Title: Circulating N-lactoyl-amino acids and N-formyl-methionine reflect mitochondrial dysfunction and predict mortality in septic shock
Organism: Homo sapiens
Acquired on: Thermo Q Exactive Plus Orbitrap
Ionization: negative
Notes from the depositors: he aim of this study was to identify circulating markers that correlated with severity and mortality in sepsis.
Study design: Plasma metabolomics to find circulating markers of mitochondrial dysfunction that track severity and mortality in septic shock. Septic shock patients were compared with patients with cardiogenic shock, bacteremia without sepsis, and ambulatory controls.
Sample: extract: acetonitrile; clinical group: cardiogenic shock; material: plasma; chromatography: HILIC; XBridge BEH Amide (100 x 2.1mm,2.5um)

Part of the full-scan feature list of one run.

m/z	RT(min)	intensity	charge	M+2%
93.010	6.10	8.5e4	-	-
420.098	6.12	8.1e5	-	-
455.129	6.12	6.6e5	-	-
578.093	6.12	5.9e5	1	-
502.101	6.12	4.8e5	-	-
448.112	6.12	4.3e5	-	-
367.105	6.12	4.2e5	-	-
584.103	6.12	2.9e5	-	-
208.070	6.12	2.7e5	-	-
278.073	6.12	2.6e5	-	-
423.112	6.12	1.9e5	-	-
373.126	6.12	1.9e5	-	-
666.107	6.12	1.7e5	-	-
290.023	6.12	1.6e5	-	-
90.019	6.12	1.3e5	-	-
72.009	6.12	1.3e5	-	-
204.970	6.13	1.5e5	-	-
183.064	6.13	1.0e5	-	-
885.963	6.15	3.3e5	-	-
387.283	6.15	2.7e5	-	-
347.021	6.15	2.2e5	-	-
124.999	6.15	1.4e5	-	-
614.986	6.17	9.8e5	-	-
142.996	6.17	7.8e5	-	-
390.034	6.17	3.6e5	-	-
128.005	6.17	3.3e5	-	-
553.013	6.17	2.7e5	-	-
763.964	6.17	2.1e5	-	-
494.995	6.17	1.5e5	-	-
362.982	6.17	1.5e5	-	-
565.969	6.17	1.5e5	-	-
117.259	6.17	1.1e5	-	-
450.980	6.19	5.3e5	-	-
606.970	6.19	3.7e5	-	-
183.014	6.19	2.4e5	-	-
780.502	6.19	2.2e5	-	-
82.114	6.19	1.1e5	-	-
140.997	6.21	8.2e5	-	-
141.041	6.21	5.8e5	-	-
778.992	6.21	5.7e5	-	-
832.984	6.21	4.5e5	2	-
688.974	6.21	3.8e5	-	-
710.481	6.21	3.7e5	2	-
616.497	6.21	3.3e5	2	-
628.477	6.21	2.9e5	-	-
108.007	6.21	2.1e5	-	-
272.013	6.21	1.7e5	-	-
595.492	6.21	1.4e5	-	-
720.950	6.21	1.3e5	-	-
223.058	6.21	1.2e5	-	-
709.979	6.23	1.0e6	1	-
926.967	6.23	1.0e6	1	-
762.961	6.23	9.9e5	-	-
985.008	6.23	9.2e5	1	-
696.989	6.23	9.0e5	-	-
82.003	6.23	8.9e5	-	-
305.009	6.23	8.6e5	-	-
844.964	6.23	8.4e5	1	-
387.001	6.23	8.3e5	-	-
750.980	6.23	8.0e5	2	-
223.009	6.23	8.0e5	-	-
961.048	6.23	7.9e5	1	-
791.982	6.23	7.8e5	-	-
780.000	6.23	7.7e5	-	-
141.037	6.23	7.3e5	-	-
586.974	6.23	7.2e5	-	-
223.032	6.23	7.0e5	-	-
862.002	6.23	5.2e5	-	-
594.990	6.23	5.2e5	-	-
223.130	6.23	4.9e5	-	-
635.991	6.23	4.9e5	-	-
920.045	6.23	4.6e5	-	-
657.499	6.23	4.5e5	-	-
803.961	6.23	4.3e5	-	-
860.995	6.23	4.3e5	-	-
809.022	6.23	4.0e5	-	-
534.016	6.23	3.9e5	-	-
553.988	6.23	3.8e5	-	-
873.984	6.23	3.4e5	-	-
739.501	6.23	3.3e5	-	-
721.959	6.23	3.2e5	-	-
374.015	6.23	2.8e5	-	-
850.023	6.23	2.8e5	-	-
967.966	6.23	2.7e5	-	-
469.001	6.23	2.6e5	-	-
223.005	6.23	2.6e5	-	-
587.476	6.23	2.5e5	-	-
73.002	6.23	2.4e5	-	-
763.463	6.23	2.2e5	-	-
845.466	6.23	2.2e5	2	-
897.508	6.23	2.2e5	-	-
770.977	6.23	2.1e5	-	-
891.024	6.23	2.1e5	-	-
966.959	6.23	2.0e5	-	-
681.460	6.23	2.0e5	-	-
554.040	6.23	1.9e5	-	-
70.339	6.23	1.9e5	-	-
292.003	6.23	1.8e5	-	-
126.006	6.23	1.6e5	-	-
680.957	6.25	7.0e5	-	-
532.983	6.25	6.3e5	-	-
698.500	6.25	4.9e5	-	-
533.992	6.25	4.6e5	-	-
792.483	6.25	3.4e5	-	-
669.479	6.25	3.3e5	-	-
106.986	6.25	2.9e5	-	-
575.495	6.25	2.7e5	-	-
222.912	6.25	2.6e5	-	-
545.973	6.25	2.6e5	-	-
884.955	6.25	2.5e5	-	-
647.972	6.25	2.3e5	-	-
124.006	6.25	2.1e5	-	-
598.955	6.25	1.9e5	-	-
328.000	6.25	1.6e5	-	-
223.133	6.25	1.4e5	-	-
278.986	6.25	1.4e5	-	-
289.012	6.25	1.4e5	-	-
413.170	6.27	8.0e5	-	-
341.109	6.27	7.2e5	-	-
483.133	6.27	3.9e5	-	-
639.956	6.27	3.5e5	-	-
140.992	6.27	3.4e5	-	-
81.991	6.27	2.9e5	-	-
802.953	6.27	2.0e5	-	-
868.924	6.27	1.4e5	-	-
119.017	6.29	7.7e5	-	-
368.977	6.29	5.7e5	-	-
286.974	6.29	3.9e5	-	-
125.024	6.29	3.0e5	-	-
96.009	6.29	2.2e5	-	-
118.041	6.29	1.7e5	-	-
181.072	6.29	1.6e5	-	-
72.009	6.29	1.4e5	-	-
91.030	6.29	1.4e5	-	-
177.041	6.29	1.4e5	-	-
238.093	6.29	8.1e4	-	-
581.044	6.31	1.1e6	1	18
87.009	6.31	1.0e6	-	-
107.046	6.31	9.5e5	-	-
131.046	6.31	8.0e5	-	-
174.088	6.31	7.9e5	-	-
94.981	6.31	7.6e5	-	-
217.030	6.31	6.2e5	-	-
104.036	6.31	5.9e5	-	-
131.083	6.31	5.8e5	-	-
129.019	6.31	5.7e5	-	-
204.971	6.31	4.6e5	-	-
118.051	6.31	3.9e5	-	-
182.032	6.31	3.8e5	-	-
663.048	6.31	3.7e5	-	-
155.046	6.31	3.6e5	-	-
85.030	6.31	3.5e5	-	-
99.009	6.31	3.0e5	-	-
687.008	6.31	2.8e5	-	-
149.045	6.31	2.7e5	-	-
162.049	6.31	2.6e5	-	-
262.105	6.31	2.0e5	-	-
72.993	6.31	2.0e5	-	-
261.059	6.31	2.0e5	-	-
164.978	6.31	2.0e5	-	-
159.030	6.31	1.9e5	-	-
621.036	6.31	1.8e5	-	-
127.051	6.31	1.8e5	-	-
457.030	6.31	1.7e5	-	-
359.120	6.31	1.7e5	-	-
316.115	6.31	1.5e5	-	-
80.012	6.31	1.5e5	-	-
83.014	6.31	1.3e5	-	-
76.970	6.31	1.3e5	-	-
176.044	6.31	1.2e5	-	-
287.109	6.31	1.2e5	-	-
605.006	6.31	1.2e5	-	-
325.125	6.31	1.1e5	-	-
110.072	6.31	1.0e5	-	-
109.041	6.31	1.0e5	-	-
146.025	6.31	1.0e5	-	-
93.046	6.31	9.8e4	-	-
102.064	6.31	7.8e4	-	-
196.983	6.31	5.8e4	-	-
126.031	6.31	5.6e4	-	-
649.095	6.33	1.0e6	1	26
671.077	6.33	6.8e5	1	35
693.059	6.33	5.0e5	1	-
116.929	6.33	5.0e5	-	-
515.098	6.33	4.9e5	-	-
166.984	6.33	2.6e5	-	-
539.034	6.33	2.5e5	-	-
404.105	6.33	2.5e5	-	-
157.523	6.33	2.5e5	-	-
377.086	6.33	2.3e5	-	-
395.056	6.33	2.1e5	-	-
173.057	6.33	1.9e5	-	-
78.265	6.33	1.5e5	-	-
212.065	6.33	1.5e5	-	-
97.030	6.33	1.2e5	-	-
293.176	6.33	1.1e5	-	-
357.030	6.33	9.6e4	-	-
353.007	6.33	9.1e4	-	-
256.055	6.33	8.8e4	-	-
203.104	6.33	7.7e4	-	-
199.170	6.33	6.5e4	-	-
105.047	6.33	6.2e4	-	-
379.083	6.33	5.3e4	-	-
166.015	6.35	9.4e5	-	-
147.030	6.35	9.1e5	1	-
627.113	6.35	9.1e5	1	37
146.046	6.35	7.8e5	-	-
122.025	6.35	6.4e5	-	-
132.030	6.35	5.5e5	-	-
115.004	6.35	4.1e5	-	-
149.009	6.35	3.6e5	-	-
351.009	6.35	2.8e5	-	-
342.000	6.35	2.3e5	-	-
201.026	6.35	2.1e5	-	-
261.073	6.35	2.0e5	-	-
117.017	6.35	1.9e5	-	-
431.023	6.35	1.7e5	-	-
247.094	6.35	1.6e5	-	-
203.068	6.35	1.6e5	-	-
174.041	6.35	1.4e5	-	-
310.054	6.35	1.4e5	-	-
158.989	6.35	1.3e5	-	-
227.104	6.35	1.3e5	-	-
376.119	6.35	1.3e5	-	-
355.089	6.35	1.2e5	-	-
307.115	6.35	1.1e5	-	-
240.001	6.35	9.7e4	-	-
102.056	6.35	9.0e4	-	-
343.125	6.35	7.2e4	-	-
391.002	6.35	6.1e4	-	-
129.019	6.37	6.2e5	1	-
116.072	6.37	8.9e4	-	-
167.046	6.37	8.3e4	-	-
94.030	6.37	6.4e4	-	-
126.020	6.37	5.6e4	-	-
152.047	6.37	5.6e4	-	-
165.019	6.37	5.0e4	-	-
196.054	6.39	2.2e5	-	-
74.025	6.39	1.3e5	-	-
191.056	6.39	1.1e5	-	-
178.072	6.39	7.9e4	-	-
82.954	6.39	6.8e4	-	-
195.034	6.39	5.5e4	-	-
99.045	6.39	5.1e4	-	-
162.960	6.39	5.0e4	-	-
100.986	6.41	6.0e5	-	-
396.115	6.41	3.4e5	-	-
134.919	6.41	1.2e5	-	-
270.943	6.41	1.1e5	-	-
144.976	6.41	8.7e4	-	-
227.087	6.41	7.8e4	-	-
114.980	6.41	6.5e4	-	-
522.234	6.41	6.1e4	-	-
117.929	6.41	6.0e4	-	-
91.030	6.43	2.0e5	-	-
255.060	6.43	1.5e5	-	-
508.219	6.43	1.4e5	-	-
126.905	6.43	1.3e5	-	-
127.948	6.43	8.6e4	-	-
167.047	6.43	8.3e4	-	-
233.078	6.45	5.2e5	-	-
215.068	6.45	4.2e5	1	-
167.021	6.45	2.6e5	-	-
255.048	6.45	1.2e5	-	-
90.019	6.45	9.2e4	-	-
182.989	6.45	8.0e4	-	-
220.945	6.45	6.5e4	-	-
277.042	6.45	6.0e4	-	-
188.939	6.45	5.0e4	-	-
166.062	6.45	4.9e4	-	-
474.941	6.45	4.8e4	-	-
353.149	6.47	5.3e5	-	-
172.958	6.47	4.8e5	-	-
185.076	6.47	4.3e5	-	-
416.145	6.47	3.2e5	-	-
171.041	6.47	2.2e5	-	-
325.114	6.47	2.1e5	-	-
229.094	6.47	1.8e5	-	-
285.990	6.47	1.5e5	-	-
262.955	6.47	8.9e4	-	-
123.048	6.47	8.6e4	-	-
196.994	6.47	8.4e4	-	-
335.139	6.47	7.9e4	-	-
257.126	6.47	7.8e4	-	-
149.055	6.47	7.6e4	-	-
435.152	6.47	7.4e4	-	-
352.146	6.47	7.0e4	-	-
344.958	6.47	6.3e4	-	-
146.966	6.47	5.5e4	-	-
302.948	6.47	5.0e4	-	-
194.906	6.49	2.5e5	-	-
147.041	6.49	1.1e5	-	-
355.577	6.49	4.8e4	-	-
114.933	6.51	7.6e5	-	-
191.020	6.51	5.8e5	-	-
190.036	6.51	4.5e5	-	-
296.038	6.51	4.1e5	-	-
282.948	6.51	3.4e5	-	-
344.006	6.51	3.1e5	-	-
79.957	6.51	2.6e5	-	-
100.004	6.51	6.4e4	-	-
238.892	6.53	9.1e5	-	-
274.105	6.53	5.7e5	1	-
120.938	6.53	2.3e5	-	-
210.905	6.53	2.0e5	-	-
372.072	6.53	1.1e5	-	-
218.905	6.55	6.0e5	-	-
576.757	6.55	5.7e5	-	-
254.894	6.55	5.6e5	-	-
314.877	6.55	4.2e5	-	-
236.884	6.55	4.1e5	-	-
632.205	6.55	3.9e5	1	-
232.883	6.55	3.3e5	-	-
411.020	6.55	3.2e5	1	20
696.707	6.55	2.9e5	-	-
198.919	6.55	2.5e5	-	-
338.854	6.55	2.3e5	-	-
434.826	6.55	2.2e5	-	-
472.782	6.55	2.2e5	-	-
458.803	6.55	2.1e5	-	-
178.913	6.55	2.0e5	-	-
352.833	6.55	2.0e5	-	-
134.916	6.55	1.9e5	-	-
198.927	6.55	1.4e5	-	-
136.953	6.55	1.3e5	-	-
592.731	6.55	1.3e5	-	-
100.960	6.55	1.2e5	-	-
218.914	6.55	1.1e5	-	-
180.943	6.55	9.6e4	-	-
161.948	6.55	8.9e4	-	-
312.823	6.55	8.8e4	-	-
712.681	6.55	8.5e4	-	-
197.923	6.55	7.9e4	-	-
314.863	6.55	7.4e4	-	-
117.056	6.55	7.0e4	-	-
180.959	6.55	6.1e4	-	-
95.952	6.55	6.1e4	-	-
98.989	6.55	5.5e4	-	-
530.969	6.55	5.4e4	-	-
360.837	6.55	5.1e4	-	-
298.034	6.55	4.9e4	-	-
259.840	6.57	3.4e5	-	-
217.909	6.57	1.0e5	-	-
92.026	6.57	7.3e4	-	-
240.887	6.57	6.7e4	-	-
358.841	6.59	3.6e5	-	-
478.790	6.59	3.1e5	-	-
239.115	6.59	1.4e5	-	-
236.078	6.59	1.3e5	-	-
598.740	6.59	1.1e5	-	-
254.866	6.59	1.0e5	-	-
500.771	6.59	9.0e4	-	-
140.963	6.59	6.7e4	-	-
494.764	6.59	5.7e4	-	-
396.797	6.59	5.5e4	-	-
106.041	6.59	5.4e4	-	-
260.873	6.61	4.7e5	-	-
380.823	6.61	1.8e5	-	-
230.031	6.61	1.7e5	-	-
240.938	6.61	1.6e5	-	-
306.998	6.61	1.6e5	-	-
216.919	6.61	9.9e4	-	-
374.815	6.61	7.6e4	-	-
142.051	6.61	6.7e4	-	-
522.754	6.61	6.5e4	-	-
110.025	6.61	5.7e4	-	-
88.988	6.63	7.7e5	-	-
195.051	6.63	7.3e5	-	-
166.015	6.63	6.9e5	-	-
175.025	6.63	6.7e5	-	-
190.036	6.63	4.9e5	-	-
115.004	6.63	2.8e5	-	-
373.010	6.63	2.3e5	-	-
135.027	6.63	1.5e5	-	-
163.025	6.63	1.2e5	-	-
355.088	6.63	8.8e4	-	-
335.047	6.65	7.0e5	-	-
391.009	6.65	3.3e5	-	-
219.051	6.65	5.5e4	-	-
85.005	6.67	3.8e5	-	-
405.028	6.67	2.8e5	-	-
145.014	6.67	1.1e5	-	-
215.067	6.69	9.3e5	-	-
233.078	6.69	8.4e5	-	-
114.055	6.69	4.1e5	-	-
935.194	6.69	2.8e5	-	-
175.072	6.69	1.3e5	-	-
129.067	6.69	1.1e5	-	-
189.088	6.69	9.6e4	-	-
130.051	6.69	7.8e4	-	-
913.212	6.70	9.5e5	1	-
187.072	6.70	8.9e5	-	-
143.083	6.70	7.4e5	-	-
292.100	6.70	5.2e5	-	-
168.006	6.70	3.6e5	-	-
86.025	6.70	3.3e5	-	-
426.997	6.70	3.1e5	-	-
123.545	6.70	3.0e5	-	-
201.088	6.70	2.2e5	-	-
174.041	6.70	1.9e5	-	-
